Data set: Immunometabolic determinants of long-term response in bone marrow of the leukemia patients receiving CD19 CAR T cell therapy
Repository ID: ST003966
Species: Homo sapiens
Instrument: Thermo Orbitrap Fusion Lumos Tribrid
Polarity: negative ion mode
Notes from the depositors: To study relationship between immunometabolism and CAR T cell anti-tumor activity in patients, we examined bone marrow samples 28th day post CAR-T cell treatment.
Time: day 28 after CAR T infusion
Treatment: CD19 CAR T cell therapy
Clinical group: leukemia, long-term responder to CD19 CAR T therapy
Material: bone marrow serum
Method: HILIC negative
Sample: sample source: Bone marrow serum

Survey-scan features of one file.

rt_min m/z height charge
5.51 283.103 2.3e5 -
5.51 636.351 2.1e5 -
5.51 566.383 2.0e5 -
5.51 158.082 1.7e5 -
5.51 98.036 1.2e5 -
5.51 145.051 1.1e5 -
5.51 138.031 1.1e5 -
5.51 165.056 9.6e4 -
5.51 130.087 9.4e4 -
5.51 305.060 9.3e4 -
5.51 138.586 9.2e4 -
5.51 293.049 9.1e4 -
5.51 288.013 8.9e4 -
5.51 288.003 8.5e4 -
5.51 179.056 8.4e4 -
5.51 259.119 7.6e4 -
5.51 306.044 7.6e4 -
5.52 436.284 5.3e5 -
5.52 119.035 3.6e5 -
5.52 502.294 2.0e5 -
5.52 557.321 1.6e5 -
5.52 116.072 1.1e5 -
5.52 397.224 9.3e4 -
5.52 263.940 8.6e4 -
5.53 540.331 8.4e5 1
5.53 540.368 2.8e5 -
5.53 466.294 2.8e5 1
5.53 466.331 9.7e4 -
5.54 350.151 8.3e4 -
5.55 452.279 1.4e6 1
5.55 476.279 8.3e5 1
5.55 570.342 2.3e5 1
5.55 389.197 9.8e4 -
5.56 108.020 1.5e5 -
5.56 152.023 1.2e5 -
5.56 296.100 7.8e4 -
5.57 250.951 3.3e5 -
5.57 265.019 2.8e5 1
5.57 142.066 1.7e5 -
5.57 214.022 1.5e5 -
